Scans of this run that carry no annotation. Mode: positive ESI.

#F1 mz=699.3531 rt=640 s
# mz	Height
109.0973	5
113.0589	4
123.0381	12
137.0541	14
177.0875	6
181.0823	9
184.0723	100
195.0975	6
209.0771	4
223.0948	4
237.1106	9
247.2383	4
265.1364	4
267.1196	4
273.0860	4
281.1275	4
293.1347	3
295.1557	4
311.1812	4
323.1502	4
337.2760	8
339.2908	22
340.2951	4
341.1555	5
364.2588	4
369.1542	4
381.1873	4
385.1800	7
397.2132	6

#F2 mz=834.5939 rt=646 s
# mz	Height
123.0387	12
137.0570	12
163.0708	5
165.0500	6
179.0629	7
184.0717	43
185.0768	6
195.0986	6
197.0792	7
210.0819	6
224.2371	9
236.2372	100
237.1055	11
237.2382	12
252.2646	11
254.2506	8
255.1238	15
264.2707	58
265.2732	9
267.1216	11
279.1198	7
282.2837	11
283.1198	5
307.1461	5
323.1506	7
345.1595	5
349.2006	7
369.1833	5
405.2283	6
409.2257	5
425.2163	7
474.4674	12
475.4672	6
476.4875	7
492.4814	47
493.4831	17

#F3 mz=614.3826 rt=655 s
# mz	Height
98.0540	5
121.0601	6
123.0395	19
126.0505	9
137.0551	17
138.0522	88
139.0529	5
144.0615	13
165.0481	5
168.0631	19
177.0875	5
181.0828	16
183.0605	8
186.0754	14
193.0827	9
195.0983	7
204.0858	11
209.0786	6
221.1148	6
223.0940	5
237.1088	13
251.1220	5
252.2685	9
264.2688	100
265.2719	23
266.2759	5
282.2751	12
291.1513	5
295.1583	7
297.1568	5
311.1442	6
313.1626	8
325.1639	6
329.1572	11
339.1729	5
353.1954	5

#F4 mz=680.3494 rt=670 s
# mz	Height
97.0635	5
111.0419	3
123.0382	14
137.0542	13
179.0674	4
181.0827	6
183.0633	4
184.0718	14
191.1018	4
207.0983	5
209.0764	7
223.0557	7
237.1082	8
239.0906	3
249.1084	3
251.1275	4
255.1216	7
271.2018	5
279.1141	14
293.1369	6
321.1690	4
323.1474	8
335.1791	12
337.1251	4
341.1582	4
363.1807	6
369.1888	6
381.1836	4
423.2033	3
425.2117	4
453.1262	7
509.1841	16
510.1853	5
621.3111	4
643.2926	100
644.3027	12

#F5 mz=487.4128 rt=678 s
# mz	Height
95.0808	4
109.0938	6
121.0576	6
123.0339	7
123.0780	7
123.1131	5
125.0175	5
137.0545	6
137.0933	4
165.0536	5
181.0800	8
195.0978	4
209.0755	6
237.1047	6
485.3991	13
487.4131	100

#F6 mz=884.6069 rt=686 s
# mz	Height
123.0378	3
137.0562	1
163.0655	1
181.0829	2
183.0594	2
184.0724	2
193.0851	1
195.0955	1
197.0758	2
209.0753	1
223.0908	2
251.1242	1
253.1453	1
255.1198	2
323.1449	1
365.1078	1
379.1707	1
395.2082	1
409.2247	1
423.2184	1
439.2293	1
455.2222	1
469.2314	1
722.5557	1
884.6078	100

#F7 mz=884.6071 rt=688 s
# mz	Height
123.0375	3
137.0562	2
153.0538	1
163.0710	1
179.0639	1
181.0831	2
183.0590	1
184.0744	3
193.0817	2
195.0974	1
197.0783	1
209.0795	1
211.0967	1
221.1143	4
235.1290	1
253.1413	1
255.1221	1
262.2534	1
267.1267	1
291.1562	1
295.1581	1
311.1500	1
351.1841	1
365.1086	1
367.1719	1
411.1965	1
425.2111	1
455.2281	1
467.2293	1
475.3566	1
722.5488	1
884.6071	100

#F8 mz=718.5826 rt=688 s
# mz	Height
123.0372	13
123.0802	8
137.0551	16
179.0615	7
181.0809	11
184.0718	100
185.0713	9
209.0795	7
211.0903	9
235.1260	8
237.1074	12
255.1190	10
256.2635	10
264.2702	21
265.2679	15
267.1191	11
282.2810	50
283.2791	9
300.2903	42
301.2970	7
307.1548	9
318.3020	22
329.1613	8
337.1578	7
367.1699	7
385.1854	11
401.1760	7
425.2149	8
520.5106	29
538.5221	80
539.5264	30
540.5327	12
556.5338	20
557.5370	10
577.5214	7
715.5561	9

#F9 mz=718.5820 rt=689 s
# mz	Height
121.0577	7
123.0379	26
137.0547	18
153.0482	6
181.0804	11
183.0647	10
184.0729	100
185.0776	7
195.0956	7
197.0758	7
209.0780	15
211.0949	9
237.1083	11
239.2411	8
251.1218	6
255.1221	9
256.2669	7
264.2742	8
265.2482	10
267.1164	7
277.1434	7
282.2787	22
295.1481	6
300.2895	35
301.2924	9
318.3035	15
323.1452	6
325.1641	7
329.1642	8
337.1620	8
341.1710	11
381.1955	6
389.2247	6
538.5197	52
539.5241	22
575.5006	10

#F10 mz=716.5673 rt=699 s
# mz	Height
123.0382	18
137.0545	9
179.1020	6
181.0834	5
183.0621	4
184.0719	37
195.1011	4
197.0739	5
209.0744	3
221.1136	4
235.1340	3
237.1090	5
252.2677	32
253.2734	7
264.2687	100
265.1059	3
265.2714	24
267.1197	5
272.2585	6
282.2805	12
283.2872	4
295.1481	3
305.1335	3
313.1610	5
325.1668	3
329.1614	4
339.1489	3
341.1553	6
343.1739	4
385.1828	4
399.1999	3
506.4986	8
518.4947	10
519.4960	4
536.5051	5
537.5096	4

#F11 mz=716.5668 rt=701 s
# mz	Height
109.0977	6
123.0372	17
181.0487	6
181.0826	12
184.0722	49
193.0810	8
195.0984	8
197.0773	12
209.0770	9
223.0928	9
237.1086	8
239.0924	6
252.2689	29
255.1211	6
263.1273	8
264.2687	100
265.2711	19
267.1189	9
269.1347	8
272.2581	6
282.2806	10
295.1507	7
309.1667	9
313.1666	6
341.1558	7
351.1769	8
369.1900	8
385.1879	9
387.1953	8
399.2060	7
506.4894	8
518.4937	12
519.4983	7
575.5090	11
577.5273	9
713.5748	8

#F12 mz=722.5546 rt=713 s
# mz	Height
86.0899	3
91.0496	2
95.0798	5
105.0700	3
121.0601	4
123.0396	10
137.0542	5
165.0486	4
181.0831	3
184.0723	42
185.0739	5
193.0865	3
195.0964	3
197.0757	3
207.1000	4
209.0781	6
223.0902	3
235.1332	3
251.1268	3
255.1254	3
265.1027	3
268.1287	2
279.2678	3
327.1366	2
329.1545	5
349.1611	3
353.1592	3
361.2755	7
362.2767	3
367.1768	2
381.2018	3
383.2085	3
385.1823	3
387.2019	4
425.2095	3
722.5550	100

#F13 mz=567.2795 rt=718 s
# mz	Height
121.0593	7
123.0399	14
137.0535	6
163.0706	5
177.0887	5
179.0629	5
181.0819	12
183.0609	4
193.0788	5
195.0980	5
197.0765	8
207.0948	5
209.0787	5
237.1031	5
251.1253	4
253.1054	4
255.1170	5
265.1058	7
267.1220	9
279.1180	5
281.2960	11
282.2790	87
283.2842	14
293.1364	5
299.3061	9
307.1514	6
307.1916	5
309.1370	6
309.3243	11
310.3110	100
311.1463	5
311.3143	17
313.1646	4
323.1435	5
327.3359	10
341.1640	4

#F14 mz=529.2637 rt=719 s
# mz	Height
109.0964	36
121.0609	27
123.0387	100
123.0782	30
135.1142	27
137.0563	31
139.0744	19
165.0826	21
179.0724	25
181.0820	54
183.0612	28
193.0839	56
195.0939	29
197.0769	31
209.0783	52
211.0934	33
223.0909	30
249.1839	24
253.1027	18
255.1183	51
267.1203	46
269.1351	27
279.1206	31
283.1135	30
293.1352	26
295.1148	20
317.1701	18
323.1496	21
325.1584	24
338.1910	18
399.1917	18
527.4423	90
529.2664	19

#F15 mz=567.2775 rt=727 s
# mz	Height
121.0619	6
123.0391	12
137.0524	7
163.0675	6
164.0780	6
165.0505	6
179.1037	10
181.0797	13
193.0836	11
195.0952	8
209.0782	23
223.0936	10
235.0933	6
237.1084	8
249.1122	6
251.1253	13
255.1197	9
265.1391	10
267.1216	8
279.1242	8
281.2958	10
282.2798	79
283.2868	17
293.1364	12
295.1126	9
299.3075	14
307.1499	7
309.1356	9
309.1663	10
309.3279	13
310.3105	100
311.3141	19
325.1635	8
327.3412	17
367.1753	7
379.2082	6

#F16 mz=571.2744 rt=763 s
# mz	Height
121.0580	24
123.0384	100
125.0172	18
137.0553	56
163.0718	13
165.0889	18
179.0625	17
181.0805	61
183.0616	24
193.0783	20
195.0983	46
196.0703	20
197.0786	39
207.0990	23
209.0780	33
211.0917	19
223.0910	20
235.1287	17
237.1080	26
239.0894	19
239.1236	22
251.1251	27
253.1043	23
255.1185	30
267.1241	27
269.1366	23
281.1361	18
283.1491	14
295.1568	16
311.1463	23
313.1631	27
323.1447	16
325.1678	18
341.1597	14
569.2462	14
569.4916	60

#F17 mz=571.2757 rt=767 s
# mz	Height
121.0601	33
123.0392	100
137.0549	89
139.0371	24
163.0722	20
179.1058	29
181.0824	51
183.0613	32
191.1044	19
193.0808	32
195.0959	47
197.0794	80
209.0774	48
211.0935	35
221.1124	23
237.1085	23
251.0880	20
251.1258	26
253.1050	33
253.1411	38
255.1233	46
267.1190	45
271.1163	26
279.1190	29
295.1542	40
297.1311	25
309.1299	19
309.1708	29
311.1441	24
313.1623	71
325.1618	37
329.1593	28
341.1522	19
357.1558	20
369.1972	20
569.4887	49

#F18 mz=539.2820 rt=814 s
# mz	Height
121.0598	3
123.0388	8
137.0546	2
179.0680	2
181.0806	5
193.0795	4
195.0976	5
209.0769	4
221.1104	3
223.0908	3
235.1314	3
237.1112	4
239.0874	3
251.0896	3
251.1203	3
253.1420	2
281.2941	9
282.2794	100
283.2814	20
284.2830	4
293.1322	3
295.1487	4
299.3064	13
300.3099	2
307.1554	3
335.1838	2

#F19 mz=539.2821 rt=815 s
# mz	Height
123.0386	7
137.0557	5
177.0884	3
179.0689	5
179.1021	2
181.0813	8
193.0822	8
195.0961	3
197.0789	3
209.0766	6
221.1159	4
233.1119	2
235.1295	5
237.1085	7
239.0870	2
239.1236	3
249.1440	3
251.1266	6
253.1041	3
267.1206	3
279.1222	3
280.1254	3
281.2951	15
282.2797	100
283.2831	22
291.1604	3
293.1330	3
295.1179	3
295.1524	8
299.3061	14
300.3147	3
323.1476	3
335.1491	2
409.2221	2
537.2644	2
537.3037	3

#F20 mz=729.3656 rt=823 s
# mz	Height
123.0382	4
181.0813	2
685.4356	100
686.4406	53
687.4438	12
688.4474	2

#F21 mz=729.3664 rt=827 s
# mz	Height
121.0580	8
123.0385	25
137.0550	11
179.0997	6
181.0810	16
193.0831	5
195.0957	11
197.0750	9
209.0779	8
223.0946	6
237.1083	15
253.1019	7
253.1383	5
255.1194	10
267.1212	6
269.1343	5
277.1461	5
291.1611	5
293.1739	8
309.1362	7
323.1552	5
325.1619	5
329.1560	6
341.1575	6
365.2019	5
367.2097	5
369.1900	12
385.1825	13
397.1835	5
399.2014	4
399.2327	5
425.2146	4
685.4366	100
686.4409	61
687.4404	17
727.6116	13

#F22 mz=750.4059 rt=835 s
# mz	Height
123.0380	10
137.0538	8
165.0537	5
181.0818	11
184.0721	9
195.1002	6
197.0766	9
207.0977	5
209.0811	6
211.0903	5
221.1117	8
223.0937	7
237.1100	8
239.1241	4
253.1440	5
255.1200	5
283.1175	5
309.1332	6
329.1569	5
337.1591	5
353.1613	5
355.1754	5
379.1778	5
385.1833	5
387.2043	9
395.2101	5
409.2130	6
411.1942	4
433.2869	5
443.2184	6
693.3445	8
695.3369	7
709.3781	100
710.3827	43
711.3818	57
712.3755	19

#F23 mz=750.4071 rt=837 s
# mz	Height
123.0384	14
125.0151	6
137.0523	13
147.0026	7
149.0585	5
165.0859	6
177.0865	7
179.0640	5
181.0816	11
184.0706	8
193.0793	15
194.0832	6
195.0952	5
197.0769	7
207.0913	7
209.0782	11
221.1176	8
237.1108	10
255.1183	9
305.1341	6
311.1474	6
335.1502	5
337.1558	9
347.1956	6
353.1935	8
365.1594	5
369.1918	10
387.1992	7
407.2376	5
443.2209	7
693.3644	9
695.3521	7
709.3795	100
710.3839	55
711.3839	69
712.3778	19

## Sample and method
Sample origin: Homo sapiens
Acquired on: maXis
Sample: clinical group: cystic fibrosis; extract: ethyl acetate and methanol; material: sputum; method: Bruker maXis Impact II, C18 reversed-phase LC-MS/MS
Title: Longitudinal CF Sputum Samples
